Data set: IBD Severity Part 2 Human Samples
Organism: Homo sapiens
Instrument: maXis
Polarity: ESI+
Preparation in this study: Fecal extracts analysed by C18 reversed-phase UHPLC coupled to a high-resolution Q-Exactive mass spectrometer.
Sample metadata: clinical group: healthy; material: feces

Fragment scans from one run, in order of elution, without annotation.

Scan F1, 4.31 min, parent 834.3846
-----
(180.1024,999)
(181.1073,88)
(305.1864,218)
(306.1886,37)
(530.1987,184)
(531.1986,82)
(532.2084,24)
-----

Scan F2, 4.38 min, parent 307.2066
-----
(81.0690,35)
(83.0855,112)
(95.0853,27)
(105.0703,72)
(107.0718,31)
(108.0812,100)
(110.0962,36)
(119.0847,36)
(120.0779,21)
(122.0969,999)
(123.1007,111)
(126.0915,43)
(136.1114,84)
(164.1076,104)
(165.1105,38)
(167.0941,21)
(175.0714,20)
(180.1031,32)
(182.1174,397)
(183.1217,106)
(247.1797,46)
-----

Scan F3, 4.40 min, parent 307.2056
-----
(55.0549,42)
(83.0882,58)
(95.0722,42)
(105.0705,44)
(109.0939,44)
(121.0861,40)
(122.0962,999)
(126.0908,56)
(136.1102,143)
(138.0908,40)
(146.0971,70)
(150.0912,38)
(151.0433,56)
(152.1015,40)
(164.1062,75)
(180.1080,79)
(182.1189,380)
(229.9092,38)
-----

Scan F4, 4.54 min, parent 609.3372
-----
(124.0764,92)
(180.1028,999)
(181.1058,168)
(182.0822,180)
(283.8562,29)
(287.1393,70)
(303.1709,475)
(304.1734,202)
(317.1478,35)
(361.1714,35)
(484.2399,163)
(485.2505,45)
-----

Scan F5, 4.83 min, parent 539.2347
-----
(264.9527,203)
(292.1350,255)
(294.9878,203)
(395.0367,206)
(479.2012,999)
(480.2152,535)
(493.1981,224)
(520.2350,290)
(537.3167,276)
-----

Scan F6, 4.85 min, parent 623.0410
-----
(331.9565,63)
(349.9675,56)
(351.9580,64)
(393.9694,137)
(395.9676,51)
(413.9762,110)
(415.9720,141)
(455.9842,161)
(457.9827,71)
(475.9941,202)
(477.9901,388)
(540.0078,999)
(541.0111,87)
(558.0179,295)
(602.0149,52)
-----

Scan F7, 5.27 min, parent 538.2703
-----
(176.1072,39)
(220.1326,39)
(305.1608,31)
(363.1649,431)
(364.1658,150)
(365.1621,31)
(404.7289,31)
(456.9268,34)
(465.2512,30)
(480.2598,100)
(481.2675,36)
(538.2623,999)
-----

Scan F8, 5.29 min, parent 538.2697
-----
(90.9774,47)
(283.9205,42)
(363.1636,356)
(364.1689,43)
(480.2559,249)
(482.2601,48)
(505.2939,49)
(538.2626,999)
-----

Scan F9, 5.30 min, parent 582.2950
-----
(297.1213,68)
(407.1875,220)
(408.1886,41)
(409.2092,32)
(524.2830,125)
(525.2891,54)
(582.2890,999)
-----

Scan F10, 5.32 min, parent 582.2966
-----
(323.0105,234)
(407.1866,999)
(408.1922,330)
(580.3740,310)
-----

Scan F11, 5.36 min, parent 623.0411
-----
(269.9377,43)
(287.9444,58)
(289.9465,43)
(290.9238,44)
(291.9416,48)
(331.9552,54)
(351.9619,79)
(353.9539,68)
(393.9694,206)
(411.9791,43)
(413.9776,116)
(415.9735,84)
(455.9868,157)
(457.9823,47)
(475.9934,230)
(477.9878,412)
(478.9914,51)
(540.0056,999)
(541.0081,78)
(558.0159,257)
-----

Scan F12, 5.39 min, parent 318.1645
-----
(120.0805,35)
(138.0904,37)
(180.1020,999)
(181.1051,77)
(204.0385,27)
(206.0478,260)
(207.0524,39)
(222.0476,45)
(224.0604,294)
(236.0638,22)
(240.0559,22)
(242.0703,222)
(243.0744,50)
-----

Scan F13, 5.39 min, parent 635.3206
-----
(180.1036,254)
(181.1023,43)
(331.1340,388)
(332.1366,95)
(343.1375,41)
(349.1446,564)
(350.1448,133)
(361.1451,36)
(367.1542,999)
(368.1590,127)
(369.1607,34)
(379.1537,72)
(385.1434,201)
(386.1502,48)
(403.1524,105)
(456.2147,356)
(457.2173,111)
(466.2339,51)
(510.2277,679)
(511.2310,186)
(512.2263,45)
(635.3113,280)
-----

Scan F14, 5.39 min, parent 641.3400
-----
(180.1012,269)
(212.0713,100)
(224.0650,638)
(225.0713,100)
(315.1671,321)
(316.1732,86)
(327.1673,69)
(331.1348,68)
(335.1357,64)
(337.1494,999)
(338.1542,134)
(349.1485,302)
(355.1627,271)
(367.1589,67)
(371.1494,87)
(460.2144,69)
(496.2406,79)
(514.2524,354)
(515.2530,114)
(516.2502,83)
(621.3221,510)
(622.3312,123)
-----

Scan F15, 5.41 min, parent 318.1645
-----
(120.0801,21)
(121.0867,24)
(126.0896,31)
(137.0600,23)
(138.0931,48)
(180.1021,999)
(181.1070,112)
(206.0493,306)
(207.0537,29)
(224.0599,286)
(242.0704,257)
(243.0757,38)
-----

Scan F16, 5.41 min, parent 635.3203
-----
(180.1028,331)
(224.0600,35)
(331.1340,342)
(332.1369,93)
(343.1324,56)
(349.1434,621)
(350.1493,146)
(361.1458,69)
(367.1540,999)
(368.1585,243)
(369.1577,48)
(379.1527,32)
(385.1452,162)
(403.1510,68)
(456.2188,419)
(457.2194,159)
(466.2353,72)
(474.2329,34)
(510.2281,614)
(511.2278,210)
(512.2335,57)
(635.3133,331)
-----

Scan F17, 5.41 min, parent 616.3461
-----
(148.0730,29)
(180.1028,314)
(181.1051,32)
(202.0836,209)
(305.1859,106)
(306.1873,32)
(315.1677,999)
(316.1694,120)
(327.1692,509)
(328.1697,59)
(456.2231,30)
(510.2279,54)
(511.2292,23)
-----

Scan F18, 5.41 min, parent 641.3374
-----
(180.1031,96)
(212.0670,100)
(224.0656,999)
(225.0670,78)
(315.1696,228)
(335.1259,60)
(337.1494,892)
(338.1556,260)
(339.1544,64)
(340.1438,62)
(349.1487,300)
(355.1603,301)
(419.6880,65)
(496.2320,197)
(514.2356,119)
(515.2494,76)
(602.0267,92)
(621.3235,526)
(622.3233,241)
(623.3312,74)
(638.3282,71)
(639.3341,81)
-----

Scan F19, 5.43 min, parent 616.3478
-----
(148.0734,36)
(180.1028,208)
(202.0849,274)
(203.0871,45)
(305.1852,42)
(315.1693,999)
(316.1729,119)
(327.1683,464)
(328.1719,59)
(510.2212,24)
-----

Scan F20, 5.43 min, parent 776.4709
-----
(176.1096,152)
(180.1034,530)
(181.1024,115)
(305.1935,192)
(484.2802,999)
(485.2842,398)
(603.4760,57)
(692.9395,57)
(730.9949,55)
-----

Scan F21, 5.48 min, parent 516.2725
-----
(151.0905,50)
(281.8577,66)
(306.3239,52)
(356.8875,50)
(395.2239,108)
(413.2337,187)
(429.2324,285)
(430.2295,60)
(431.2437,299)
(432.2498,72)
(447.2430,330)
(448.2466,59)
(449.2529,232)
(450.2536,76)
(465.2496,999)
(466.2593,224)
(467.2705,264)
(493.2483,97)
-----

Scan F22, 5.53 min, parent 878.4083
-----
(308.1262,999)
(309.1297,164)
(310.1317,23)
(326.1389,148)
(327.1425,36)
(593.2632,52)
(594.2577,22)
-----

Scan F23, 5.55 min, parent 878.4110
-----
(308.1263,999)
(309.1279,188)
(310.1294,25)
(326.1358,174)
(593.2645,49)
(594.2635,30)
-----

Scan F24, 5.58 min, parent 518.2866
-----
(213.1247,23)
(395.2251,192)
(396.2310,62)
(413.2373,725)
(414.2367,165)
(415.2498,39)
(431.2474,999)
(432.2501,284)
(433.2571,86)
(449.2585,524)
(450.2596,180)
(451.2547,47)
(467.2761,43)
(495.2675,60)
-----

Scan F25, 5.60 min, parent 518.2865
-----
(395.2263,316)
(396.2260,88)
(413.2365,754)
(414.2396,223)
(415.2399,23)
(431.2453,999)
(432.2482,267)
(433.2544,84)
(434.2501,21)
(447.2365,24)
(449.2559,830)
(450.2611,269)
(451.2597,57)
(452.2599,21)
(467.2676,466)
(468.2739,143)
(477.2497,71)
(485.2771,51)
(495.2611,97)
(496.2608,31)
(500.2497,24)
(515.3585,25)
-----

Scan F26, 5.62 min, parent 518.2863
-----
(395.2277,183)
(396.2269,50)
(413.2379,717)
(414.2396,156)
(415.2415,28)
(431.2481,999)
(432.2509,344)
(433.2526,45)
(449.2577,835)
(450.2620,280)
(451.2608,52)
(467.2690,473)
(468.2757,148)
(469.2707,37)
(477.2527,62)
(478.2546,30)
(485.2758,34)
(495.2642,152)
(496.2678,31)
-----

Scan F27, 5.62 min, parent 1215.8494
-----
(431.2533,22)
(823.5398,999)
(824.5428,548)
(825.5473,181)
(827.5368,37)
(829.5463,36)
(841.5438,53)
-----

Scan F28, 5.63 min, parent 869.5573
-----
(437.2684,41)
(438.2649,26)
(473.2421,61)
(474.2526,31)
(475.2451,31)
(805.5320,49)
(823.5401,999)
(824.5421,652)
(825.5496,152)
(826.5364,31)
(827.5399,38)
(841.5505,24)
-----

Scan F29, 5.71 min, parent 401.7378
-----
(120.0428,71)
(164.0715,41)
(176.1075,999)
(177.1105,137)
-----

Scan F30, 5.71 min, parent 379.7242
-----
(120.0442,120)
(164.0698,21)
(176.1073,999)
(177.1105,113)
(220.1320,44)
(224.9486,26)
(261.0590,20)
(279.9105,22)
(313.2709,21)
-----

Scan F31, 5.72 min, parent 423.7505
-----
(120.0436,20)
(164.0718,38)
(176.1070,999)
(177.1111,123)
(220.1313,40)
-----

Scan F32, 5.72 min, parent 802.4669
-----
(93.0315,21)
(176.1134,28)
(411.2534,34)
(413.2713,115)
(414.2678,36)
(423.9403,18)
(707.2006,24)
(802.4581,999)
-----

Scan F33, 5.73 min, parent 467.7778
-----
(176.1070,999)
(177.1096,160)
(220.1363,29)
-----

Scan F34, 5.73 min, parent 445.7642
-----
(164.0720,23)
(176.1073,999)
(177.1108,110)
-----

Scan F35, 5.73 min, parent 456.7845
-----
(89.0605,34)
(103.0749,26)
(133.0874,40)
(164.0686,74)
(176.1073,999)
(177.1115,71)
(413.2672,136)
(414.2743,48)
-----

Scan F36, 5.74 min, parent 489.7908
-----
(176.1073,999)
(177.1111,110)
(220.1335,22)
-----

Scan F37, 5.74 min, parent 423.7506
-----
(164.0702,34)
(176.1077,999)
(177.1113,124)
-----

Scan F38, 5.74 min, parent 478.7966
-----
(89.0615,32)
(103.0750,68)
(133.0846,41)
(147.0992,26)
(164.0722,85)
(176.1080,999)
(177.1130,171)
(178.1175,33)
(220.1303,39)
(433.2336,32)
(435.2496,51)
-----

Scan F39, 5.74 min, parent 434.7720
-----
(89.0628,32)
(103.0743,72)
(133.0867,44)
(147.1027,44)
(164.0711,280)
(176.1066,999)
(177.1111,161)
(220.1383,81)
(268.8574,34)
(379.2861,37)
(396.2948,57)
(397.3064,47)
(399.3235,51)
(424.3209,31)
-----

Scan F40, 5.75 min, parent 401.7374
-----
(176.1074,999)
(177.1106,122)
(206.9294,33)
(214.9198,38)
(220.1347,29)
(353.1210,30)
(381.3218,28)
-----

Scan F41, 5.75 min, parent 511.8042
-----
(125.0995,20)
(164.0746,23)
(176.1075,999)
(177.1109,150)
(178.1109,40)
(220.1348,28)
(468.2119,20)
(472.3100,23)
(478.7697,39)
(479.7628,20)
-----

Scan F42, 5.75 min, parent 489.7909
-----
(103.0764,26)
(162.1138,60)
(176.1076,999)
(177.1120,137)
(220.1401,52)
-----

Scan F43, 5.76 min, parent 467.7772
-----
(143.0769,26)
(176.1079,999)
(177.1105,123)
(220.1350,49)
(395.2919,36)
(433.2371,22)
(466.2554,24)
-----

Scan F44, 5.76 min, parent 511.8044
-----
(176.1079,999)
(177.1100,74)
(369.0548,26)
(471.3031,59)
(478.7634,24)
(509.1975,28)
-----

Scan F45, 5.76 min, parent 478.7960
-----
(149.0983,51)
(164.0711,146)
(176.1071,999)
(177.1092,85)
(210.9234,37)
(367.8480,34)
(433.2346,39)
(434.2395,37)
(435.2488,71)
(477.2354,34)
-----

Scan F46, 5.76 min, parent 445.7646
-----
(175.0346,32)
(176.1074,999)
(177.1151,72)
(338.9374,39)
(364.0327,35)
(395.2963,31)
-----

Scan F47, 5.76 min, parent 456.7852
-----
(121.1008,51)
(133.0887,59)
(164.0751,83)
(176.1080,999)
(177.1133,170)
(220.1398,45)
(264.1712,47)
(386.8690,46)
(391.1387,51)
(413.2739,76)
(414.2676,46)
(424.2924,48)
-----

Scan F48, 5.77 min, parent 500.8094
-----
(133.0952,60)
(164.0690,69)
(176.1075,999)
(177.1104,110)
(457.3431,58)
(464.3453,65)
(497.7631,83)
-----

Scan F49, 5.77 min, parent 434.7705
-----
(111.0717,130)
(119.0857,221)
(147.1274,112)
(164.0691,335)
(176.1066,999)
(181.1232,147)
(200.1479,112)
(220.1358,153)
(268.0685,130)
(288.2040,211)
(333.9909,110)
(350.6999,135)
(363.2058,126)
-----

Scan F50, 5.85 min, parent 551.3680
-----
(136.1110,248)
(136.9211,51)
(137.1159,56)
(143.0843,51)
(180.0756,67)
(180.1025,999)
(188.9189,51)
(259.1797,172)
(278.0698,51)
(305.1900,82)
-----

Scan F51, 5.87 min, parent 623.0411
-----
(291.9391,54)
(331.9560,103)
(333.9457,37)
(351.9581,89)
(352.9478,37)
(353.9586,40)
(393.9694,157)
(413.9774,115)
(415.9746,111)
(455.9889,117)
(475.9935,133)
(477.9888,328)
(478.9947,52)
(540.0066,869)
(541.0060,171)
(558.0207,226)
(602.0331,41)
(623.0322,999)
-----

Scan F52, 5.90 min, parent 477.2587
-----
(136.0084,37)
(146.1116,37)
(391.1483,35)
(395.2290,214)
(413.2380,348)
(414.2390,107)
(431.2466,573)
(432.2490,172)
(433.2655,47)
(449.2574,999)
(450.2615,398)
(451.2660,96)
(467.2650,214)
(468.2588,41)
-----

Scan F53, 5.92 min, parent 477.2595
-----
(181.1236,57)
(203.1901,37)
(213.1691,40)
(395.2259,190)
(413.2357,247)
(414.2323,85)
(431.2451,726)
(432.2489,152)
(449.2569,999)
(450.2598,418)
(467.2636,100)
-----

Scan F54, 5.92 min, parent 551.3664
-----
(74.9710,68)
(124.0769,116)
(136.1121,399)
(137.1147,123)
(180.1015,999)
(259.1801,297)
(260.1828,108)
(305.1815,61)
(431.2469,60)
(437.2589,132)
(449.2519,65)
(515.2405,77)
-----

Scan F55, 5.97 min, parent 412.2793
-----
(95.0856,36)
(107.0876,27)
(135.1161,32)
(149.1342,32)
(161.1339,38)
(175.1478,35)
(193.1248,34)
(195.1392,52)
(209.1526,27)
(215.1811,54)
(221.1546,46)
(243.2120,28)
(247.1706,69)
(249.1850,31)
(261.1870,35)
(275.1958,33)
(301.2154,36)
(339.2692,50)
(357.2796,999)
(358.2813,226)
(359.2855,42)
(395.2260,74)
-----

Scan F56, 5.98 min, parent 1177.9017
-----
(357.2795,633)
(358.2827,167)
(359.2861,21)
(375.2901,334)
(376.2934,85)
(393.3009,64)
(767.5818,97)
(768.5867,49)
(785.5925,999)
(786.5957,532)
(787.5999,157)
(788.6018,27)
-----

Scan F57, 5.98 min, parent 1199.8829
-----
(415.2827,651)
(416.2859,165)
(417.2882,25)
(433.2934,105)
(434.2970,25)
(608.4188,34)
(608.9218,28)
(807.5747,999)
(808.5786,529)
(809.5814,153)
(810.5851,26)
-----

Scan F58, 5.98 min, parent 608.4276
-----
(339.2682,53)
(357.2793,999)
(358.2829,296)
(359.2849,29)
(394.2617,26)
(403.2698,66)
(403.7710,29)
(412.2737,102)
(412.7749,54)
(421.2779,61)
(421.7823,32)
(431.2469,53)
(449.2597,72)
(450.2628,25)
(467.2681,54)
(599.4127,35)
(599.9154,35)
(608.4191,144)
-----

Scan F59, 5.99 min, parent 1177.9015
-----
(339.2688,23)
(357.2795,718)
(358.2828,175)
(359.2854,24)
(375.2900,356)
(376.2929,87)
(393.3004,63)
(767.5824,103)
(768.5861,50)
(785.5924,999)
(786.5961,514)
(787.5994,150)
(788.6005,28)
-----

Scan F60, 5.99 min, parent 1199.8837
-----
(415.2826,679)
(416.2866,175)
(417.2892,24)
(433.2924,111)
(434.2966,30)
(608.4180,35)
(608.9216,23)
(807.5746,999)
(808.5781,501)
(809.5823,146)
(810.5839,25)
-----

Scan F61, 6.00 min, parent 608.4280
-----
(215.1802,23)
(339.2686,56)
(357.2795,999)
(358.2828,298)
(359.2825,32)
(394.2662,27)
(403.2661,64)
(403.7693,27)
(411.2628,22)
(412.2751,85)
(412.7754,46)
(421.2794,49)
(421.7828,24)
(431.2487,48)
(449.2596,87)
(467.2672,57)
(599.4159,36)
(599.9202,20)
-----

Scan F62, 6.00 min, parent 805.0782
-----
(357.2806,36)
(413.2664,98)
(414.2703,27)
(415.2823,999)
(416.2856,212)
(433.2928,166)
(434.2958,31)
(608.4194,268)
(608.9210,189)
(609.4221,81)
(609.9243,26)
-----

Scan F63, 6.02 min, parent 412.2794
-----
(121.1023,40)
(135.1167,72)
(147.1150,50)
(149.1310,30)
(161.1321,72)
(175.1472,31)
(189.1624,25)
(201.1674,30)
(215.1795,72)
(229.1954,41)
(243.2113,41)
(247.1696,41)
(261.1863,54)
(275.2030,27)
(301.2181,28)
(339.2726,62)
(355.2621,28)
(357.2792,999)
(358.2826,226)
(373.2688,30)
(394.2583,27)
(395.2242,54)
-----
